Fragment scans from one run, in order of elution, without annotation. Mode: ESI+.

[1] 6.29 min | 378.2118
277.1532:0.045
292.2017:0.429
332.2328:0.083
360.2277:1.000

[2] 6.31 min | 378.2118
292.1657:1.000
304.1928:0.040
332.1466:0.031
360.2397:0.692
361.0429:0.070

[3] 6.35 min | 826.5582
221.8895:0.183
605.5540:0.035
627.5450:1.000
641.6418:0.102
725.5369:0.237
728.6666:0.039
739.4368:0.040
808.6936:0.047

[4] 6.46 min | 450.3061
98.9697:0.145
142.8373:0.179
260.2021:0.128
271.1916:0.122
277.0929:0.096
320.2592:0.137
329.1748:0.160
348.9129:0.099
363.3158:0.177
365.0659:0.200
369.2703:0.096
387.2387:0.309
392.3487:1.000
393.3138:0.460
394.2458:0.760
395.2151:0.216
404.1778:0.091
407.1170:0.182
418.2527:0.189
421.4119:0.099
432.4748:0.604
433.3696:0.434

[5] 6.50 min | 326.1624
90.9349:0.006
96.9991:0.006
102.0850:0.005
128.9532:0.012
132.0908:0.006
140.0886:0.006
153.0699:0.007
164.9203:0.026
177.0334:0.005
206.9784:0.007
242.1046:0.022
243.0897:0.065
252.0878:0.016
266.9865:0.009
277.2723:0.006
307.0768:0.007
326.1628:1.000

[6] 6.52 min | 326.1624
174.9706:0.114
183.0220:0.070
197.2070:0.049
219.0495:0.282
241.0308:0.082
243.0800:0.216
250.9549:1.000
266.1414:0.251
267.2893:0.083
268.2262:0.058
269.3122:0.074
281.2108:0.096
282.1953:0.068
284.1667:0.082
285.3391:0.096
290.1683:0.062
291.2202:0.051
294.3092:0.093
298.3209:0.147
308.2401:0.655
309.1284:0.698
311.2772:0.080

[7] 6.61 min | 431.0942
93.8718:0.053
96.8903:0.034
98.9839:1.000
128.9535:0.076
181.0654:0.077
190.2066:0.040
208.9531:0.324
210.9507:0.181
274.0991:0.581
275.1027:0.056
292.0840:0.039
320.9188:0.055
343.0145:0.085
384.2212:0.124
431.0944:0.782

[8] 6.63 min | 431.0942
195.1611:0.050
208.9911:0.099
210.9286:0.080
225.1907:0.063
283.1879:0.067
299.2491:0.058
319.0444:0.559
320.9026:1.000
321.9558:0.090
341.0872:0.078
343.1118:0.222
357.2041:0.075
361.1084:0.076
371.1603:0.136
373.1562:0.048
384.2792:0.123
385.9164:0.085
387.0124:0.061
388.0291:0.042
401.3071:0.043
413.2948:0.201
414.1707:0.112

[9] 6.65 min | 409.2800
137.0400:0.037
275.1195:0.070
277.1870:0.039
287.9246:0.049
289.2677:0.033
292.2537:0.222
293.2071:1.000
294.0630:0.065
307.2106:0.036
321.2672:0.030
325.0076:0.037
332.2000:0.042
333.3821:0.221
335.3178:0.034
349.2766:0.150
361.4081:0.113
362.2441:0.096
364.2734:0.183
373.3067:0.032
375.4396:0.031
391.3437:0.304
392.3042:0.416

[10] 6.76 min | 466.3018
114.0768:0.070
279.2203:0.057
288.0826:0.063
310.0801:0.057
335.2464:0.064
372.2529:0.103
381.1764:0.679
382.2035:0.180
390.3797:0.163
406.6541:0.304
408.2875:0.315
409.2663:0.094
419.4655:0.285
421.3591:0.275
422.3639:0.231
423.1678:0.075
430.4178:0.141
431.3640:0.065
448.4148:1.000
449.3979:0.562
457.3419:0.081
458.4708:0.130

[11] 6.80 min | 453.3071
210.2112:0.049
244.2145:0.044
372.3415:0.054
390.2140:0.354
393.3189:0.033
394.0490:0.040
408.2895:1.000
409.3179:0.033
435.3590:0.223
436.3555:0.055
444.8462:0.050

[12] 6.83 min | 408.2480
123.0536:0.102
141.1649:0.045
277.3082:0.078
278.2285:0.073
292.1494:1.000
305.1240:0.073
306.2221:0.126
308.1891:0.152
314.8661:0.095
323.2045:0.060
324.1227:0.113
332.3090:0.290
351.2202:0.065
351.9265:0.059
360.3425:0.252
363.1786:0.407
364.1836:0.075
373.2811:0.114
390.4501:0.226
391.3003:0.795
392.3944:0.055
400.3585:0.047

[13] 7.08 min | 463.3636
376.2948:1.000
403.3541:0.051
445.2874:0.138
446.3053:0.114

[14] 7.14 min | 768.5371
92.9268:0.247
101.0275:0.268
146.0210:0.302
157.1486:0.235
188.0613:0.256
218.2445:0.267
251.1266:0.347
267.8303:0.311
295.7015:0.354
309.7737:0.315
314.2943:0.292
354.7622:0.309
383.0027:0.259
383.8874:0.288
410.4308:0.248
465.2355:1.000
485.2011:0.546
529.3994:0.297
540.5607:0.307
653.6967:0.283
673.1761:0.361

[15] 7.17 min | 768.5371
393.4403:0.220
414.3551:0.127
421.3380:0.344
455.2476:0.227
463.4227:0.360
465.4034:1.000
495.6053:0.136
598.0035:0.222
606.7531:0.131
653.2120:0.134
664.5157:0.445
668.6791:0.187
670.6089:0.971
673.3598:0.160
682.7845:0.243
684.1869:0.137
707.3254:0.189
711.0889:0.241
747.0959:0.240
750.1857:0.856
751.0095:0.132
751.8771:0.519

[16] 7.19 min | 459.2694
255.1814:0.393
287.1810:0.273
289.2716:0.144
310.1746:0.480
327.2888:0.329
373.7109:0.410
375.1810:0.297
376.4322:0.223
377.3934:0.296
379.1662:0.260
383.2820:0.446
383.9596:0.152
397.2363:0.199
402.3608:0.253
403.2788:1.000
414.2855:0.191
414.9730:0.240
416.8879:0.144
420.3817:0.199
424.2163:0.500
441.3839:0.938
442.1564:0.428

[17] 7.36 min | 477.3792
102.0154:1.000
376.2830:0.378
377.3829:0.171
378.2856:0.250
419.3700:0.035
460.3918:0.039

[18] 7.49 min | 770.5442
374.9294:0.205
395.2346:0.272
428.2023:0.158
438.4299:0.127
506.2576:0.109
563.6012:0.319
581.6097:0.205
591.5677:0.232
598.3350:0.243
645.4390:0.118
672.5156:0.422
676.3617:0.283
683.5867:0.394
686.2374:0.167
689.3257:0.212
692.5748:0.307
704.2938:0.187
708.5043:0.171
725.4784:0.175
727.1619:0.329
739.7915:1.000
752.7872:0.559

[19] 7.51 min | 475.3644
100.1118:0.534
376.2594:1.000
475.3629:0.122

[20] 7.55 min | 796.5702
319.2198:0.309
361.3630:0.402
398.0007:0.394
421.2247:0.197
471.0933:0.276
485.0162:0.332
493.3325:0.229
512.6152:0.207
551.7413:0.239
552.4915:0.364
589.3549:0.228
611.3604:0.254
693.9226:0.406
709.4678:0.215
710.8358:0.318
723.9263:0.367
753.3953:0.514
765.6934:0.219
767.5647:1.000
768.2871:0.244
778.5589:0.491
779.6621:0.187

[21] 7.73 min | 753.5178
376.2940:0.557
377.2853:1.000
378.3055:0.562

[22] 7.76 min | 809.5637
207.9485:1.000
316.2628:0.182
434.3134:0.226
451.2791:0.201
459.1740:0.167
530.8563:0.153
541.6282:0.158
555.4979:0.154
603.6586:0.921
624.3796:0.685
625.4329:0.352
669.8080:0.157
673.5795:0.236
683.7949:0.284
693.2995:0.159
705.9735:0.306
708.2842:0.203
712.6770:0.258
722.6445:0.393
723.6198:0.356
778.7596:0.255
791.8470:0.580

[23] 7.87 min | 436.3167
123.0214:0.055
295.0283:0.035
322.9602:0.071
324.8714:0.077
325.9636:0.041
334.1955:0.061
351.0623:0.049
352.0437:0.072
371.2453:0.048
375.4170:0.038
376.4649:0.235
377.2972:1.000
378.1772:0.172
390.4031:0.046
391.4365:0.239
393.2715:0.055
394.8643:0.044
401.2119:0.034
404.8801:0.080
418.4249:0.253
419.2744:0.126
419.9152:0.035

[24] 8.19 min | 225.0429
100.1249:0.392
101.1028:0.047
111.0743:0.135
137.0797:0.078
141.0675:0.217
147.0948:0.048
151.0708:0.067
155.0803:0.044
161.2053:0.152
163.1623:0.083
163.8744:0.048
165.1522:0.146
167.0788:0.193
179.2096:0.307
182.1067:0.052
183.2013:0.092
189.1347:0.150
207.1420:1.000
209.0860:0.697
210.1419:0.088
211.0624:0.051
222.0063:0.074

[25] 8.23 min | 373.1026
185.1411:0.108
187.0130:0.238
196.9962:0.092
213.1834:0.063
235.1284:0.093
255.2402:0.068
258.1427:0.067
261.2280:0.085
263.1336:0.151
270.2182:0.153
275.0417:0.226
288.0004:0.123
313.1461:0.098
315.1358:0.082
327.2001:0.099
328.1755:0.164
329.1335:0.191
341.1993:0.089
355.2543:1.000
356.2046:0.203
357.1710:0.464
364.7663:0.080

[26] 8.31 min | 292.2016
192.1253:0.031
206.9572:0.031
209.1566:1.000
210.1410:0.312
218.1812:0.045
219.1501:0.042
232.2450:0.046
250.1896:0.070
260.2003:0.056
261.1784:0.041
274.2641:0.218
275.2348:0.481

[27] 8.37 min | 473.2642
329.2912:0.122
353.2922:0.104
373.1428:0.139
376.3158:0.309
387.1377:0.109
389.1314:0.161
391.1393:0.159
409.1458:0.099
410.3991:0.225
413.3014:0.560
414.2508:0.154
415.1459:0.430
416.3183:0.115
417.3595:0.546
429.0134:0.215
429.9685:0.133
437.1056:0.141
439.4273:0.116
441.1639:0.118
453.8770:0.118
455.4114:1.000
456.4097:0.504

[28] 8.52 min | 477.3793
233.1655:0.122
254.1362:0.108
305.1972:0.114
351.4142:0.113
357.7912:0.117
376.4486:0.638
378.4047:0.514
392.1013:0.265
392.8921:0.370
404.4286:0.131
410.4182:0.139
415.2264:0.112
417.2581:0.541
418.4030:0.128
419.3947:0.134
431.4458:0.134
432.9760:0.403
441.2212:0.326
445.4998:0.152
459.3748:1.000
460.4687:0.435
468.9908:0.290

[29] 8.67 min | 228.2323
99.0997:0.101
102.1103:0.154
128.1010:0.195
130.0324:0.102
134.9700:0.079
141.0471:0.076
152.1137:0.167
154.0849:0.117
155.0341:0.096
157.1379:0.087
157.9912:0.074
169.0735:0.275
171.0028:0.117
172.1991:0.138
182.2048:0.305
183.1414:0.121
185.1016:0.176
186.1246:0.240
192.1923:0.524
193.2206:0.490
210.2172:0.954
211.1315:1.000

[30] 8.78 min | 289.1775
88.0748:0.124
105.9903:0.475
107.0838:0.064
125.0882:0.076
137.1109:0.107
149.0401:0.135
151.0334:0.102
177.1548:0.057
189.0399:0.134
190.9235:0.048
204.8751:0.065
227.2424:0.074
229.2707:0.103
231.1323:0.108
232.8195:0.062
243.2395:0.197
245.1887:0.111
247.1905:0.048
253.3103:0.192
261.2371:0.200
271.2228:1.000
272.2636:0.211

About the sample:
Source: Homo sapiens
Acquired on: LTQ Orbitrap Velos
Sample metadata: method: lipidomics, positive mode; material: Calu-3 2B4 cells; time: 0 hours; treatment: MERS-CoV delta35 mutant infection
Dataset: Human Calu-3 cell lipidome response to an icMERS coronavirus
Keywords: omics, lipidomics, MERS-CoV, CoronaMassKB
